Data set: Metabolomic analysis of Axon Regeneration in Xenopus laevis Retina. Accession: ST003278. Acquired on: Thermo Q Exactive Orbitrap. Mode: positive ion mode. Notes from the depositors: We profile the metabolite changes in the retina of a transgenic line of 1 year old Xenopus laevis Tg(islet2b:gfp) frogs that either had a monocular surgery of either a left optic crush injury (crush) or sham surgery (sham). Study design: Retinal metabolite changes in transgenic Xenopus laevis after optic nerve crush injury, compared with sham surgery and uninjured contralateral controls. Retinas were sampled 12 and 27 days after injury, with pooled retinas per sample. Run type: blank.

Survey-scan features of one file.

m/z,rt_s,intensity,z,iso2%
208.0391,702,1.0e5,-,-
104.1073,702,8.4e4,1,-
79.9903,702,6.3e4,-,-
102.1281,702,5.9e4,-,-
106.0460,702,4.2e4,-,-
75.1004,702,3.6e4,-,-
192.0616,702,3.6e4,-,-
167.0126,702,3.4e4,-,-
225.0292,702,3.1e4,-,-
90.0918,702,2.7e4,-,-
102.0917,702,2.6e4,-,-
97.0764,702,2.4e4,-,-
227.0336,702,2.3e4,-,-
273.1669,706,8.5e5,1,-
144.9821,706,4.7e5,1,43
313.1981,706,3.8e5,1,-
113.1076,706,2.7e5,1,-
105.0427,706,2.3e5,-,-
208.0392,706,1.9e5,1,-
215.1253,706,1.4e5,1,-
127.1231,706,1.2e5,-,-
222.1698,706,1.1e5,-,-
305.1567,706,1.1e5,1,-
167.0127,706,9.3e4,-,-
217.1045,706,8.7e4,-,-
261.1306,706,8.5e4,-,-
125.1074,706,8.2e4,1,-
111.0919,706,7.8e4,-,-
255.1564,706,6.7e4,-,-
102.1281,706,6.6e4,1,-
337.1460,706,6.6e4,1,-
104.1074,706,6.4e4,-,-
192.0616,706,6.3e4,-,-
225.0293,706,5.6e4,-,-
250.2010,706,5.4e4,1,-
181.9881,706,5.4e4,-,-
151.0352,706,5.3e4,-,-
83.0610,706,4.9e4,-,-
229.1409,706,4.7e4,-,-
227.1251,706,4.5e4,-,-
271.1513,706,4.3e4,-,-
315.1775,706,4.3e4,-,-
203.2229,706,3.8e4,-,-
227.0337,706,3.7e4,-,-
75.1004,706,3.6e4,-,-
223.0146,706,3.6e4,-,-
341.2659,706,3.3e4,-,-
226.9512,706,3.2e4,-,-
259.1514,706,2.9e4,-,-
222.0548,706,2.6e4,-,-
327.2502,706,2.6e4,-,-
296.9704,706,2.6e4,-,-
173.0784,706,2.6e4,-,-
181.0283,706,2.4e4,-,-
280.9928,706,2.3e4,-,-
196.0038,706,2.3e4,-,-
355.2815,706,2.3e4,-,-
257.1357,706,2.3e4,-,-
285.3342,706,2.3e4,-,-
97.0765,706,2.2e4,-,-
245.1357,706,2.2e4,-,-
79.9903,706,2.2e4,-,-
278.1171,707,3.1e4,-,-
113.1076,711,2.6e5,1,-
215.1253,711,1.5e5,1,-
251.1850,711,1.4e5,1,-
127.1231,711,1.3e5,-,-
222.1698,711,1.2e5,-,-
296.2429,711,1.1e5,1,-
217.1045,711,8.2e4,-,-
255.1564,711,6.1e4,-,-
192.0616,711,5.3e4,-,-
181.9881,711,4.9e4,-,-
151.0352,711,4.2e4,-,-
341.2658,711,3.5e4,-,-
327.2502,711,3.3e4,-,-
223.0146,711,2.8e4,-,-
350.3261,711,2.7e4,-,-
289.1408,711,2.4e4,-,-
355.2814,711,2.3e4,-,-
141.1385,711,2.2e4,-,-
208.0392,713,1.1e5,-,-
167.0127,713,6.1e4,-,-
229.1409,713,4.1e4,-,-
227.1252,713,4.0e4,-,-
173.0784,713,3.2e4,-,-
203.2229,713,2.7e4,-,-
226.9512,713,2.7e4,-,-
224.1854,713,2.5e4,-,-
257.1356,713,2.1e4,-,-
83.0610,713,8.3e4,-,-
104.1074,713,6.0e4,-,-
79.9903,713,3.4e4,-,-
74.0971,717,8.0e5,-,-
208.0392,717,1.1e5,-,-
83.0609,717,1.0e5,-,-
79.9903,717,3.9e4,-,-
130.1590,717,1.4e5,-,-
391.1928,717,4.0e4,1,-
350.3260,717,4.0e4,-,-
389.1772,717,3.0e4,1,-
364.3416,717,2.3e4,1,-
74.0970,718,6.9e5,-,-
557.1788,718,2.0e5,1,8
336.2739,718,1.5e5,1,-
296.2428,718,1.5e5,-,-
354.2844,718,1.1e5,1,-
325.1540,718,9.7e4,-,-
460.2757,718,7.3e4,1,-
250.2010,718,6.8e4,-,-
474.2914,718,3.6e4,1,-
336.3103,718,3.2e4,1,-
277.0774,718,3.0e4,1,-
380.3365,718,2.6e4,1,-
273.1668,719,9.3e5,-,-
331.2086,719,5.1e5,1,-
308.2427,719,3.6e5,1,-
182.1902,719,1.9e5,1,-
196.2058,719,1.6e5,1,-
222.1698,719,1.2e5,1,-
127.1231,719,1.1e5,-,-
344.2274,719,1.1e5,-,-
217.1045,719,7.5e4,-,-
291.2161,719,6.8e4,1,-
167.0127,719,6.5e4,-,-
393.2089,719,5.9e4,-,-
309.2267,719,5.5e4,-,-
255.1564,719,5.5e4,-,-
174.1852,719,4.1e4,-,-
227.1251,719,3.8e4,-,-
192.0616,719,3.7e4,-,-
229.1409,719,3.7e4,-,-
139.1229,719,3.6e4,-,-
151.0351,719,3.3e4,-,-
173.0784,719,3.2e4,-,-
327.2566,719,3.1e4,-,-
327.2502,719,2.8e4,-,-
181.9881,719,2.8e4,-,-
408.2446,719,2.8e4,1,-
310.2583,719,2.8e4,-,-
365.1568,719,2.7e4,1,-
350.1663,719,2.7e4,-,-
226.9512,719,2.5e4,-,-
245.1357,719,2.4e4,-,-
355.2814,719,2.2e4,-,-
257.1356,719,2.1e4,-,-
630.2679,722,2.3e4,-,-
83.0609,724,1.0e5,-,-
79.9903,724,3.9e4,-,-
263.0885,726,7.9e5,-,-
305.1566,726,1.5e5,-,-
208.0391,726,1.4e5,1,-
274.1701,726,1.2e5,-,-
217.1044,726,1.0e5,-,-
371.2398,726,7.8e4,-,-
167.0126,726,7.2e4,-,-
255.1563,726,7.1e4,-,-
341.2657,726,4.9e4,1,-
227.1250,726,4.8e4,-,-
229.1408,726,4.5e4,-,-
225.0292,726,4.3e4,-,-
227.0336,726,4.1e4,-,-
327.2501,726,3.6e4,-,-
226.9511,726,3.5e4,-,-
192.0615,726,3.5e4,-,-
173.0783,726,3.4e4,-,-
329.1929,726,2.8e4,-,-
355.2813,726,2.7e4,-,-
245.1356,726,2.6e4,-,-
296.9702,726,2.5e4,-,-
257.1356,726,2.5e4,-,-
151.0351,726,2.4e4,-,-
129.1022,726,2.2e4,-,-
222.0547,726,2.2e4,-,-
155.1541,726,1.3e5,-,-
389.2504,726,3.7e4,1,-
183.1854,726,2.3e4,-,-
388.2535,727,6.5e4,-,-
259.1512,727,3.5e4,-,-
432.2797,727,3.1e4,-,-
352.1819,730,6.3e5,1,-
144.9820,730,5.1e5,-,-
324.1507,730,3.8e5,-,-
326.2532,730,1.9e5,-,-
251.1850,730,1.4e5,1,-
268.2115,730,1.1e5,1,-
366.2845,730,6.9e4,1,-
602.2364,730,5.7e4,1,-
256.1751,730,4.7e4,1,-
240.1802,730,3.7e4,-,-
502.3730,730,3.5e4,1,-
284.2063,730,3.4e4,-,-
322.2947,730,3.2e4,-,-
437.2352,730,2.7e4,-,-
114.1279,730,2.6e4,-,-
328.2325,730,2.5e4,1,-
380.2132,730,2.2e4,1,-
273.1667,731,8.6e5,-,-
279.0837,731,1.7e5,-,-
261.1305,731,1.0e5,-,-
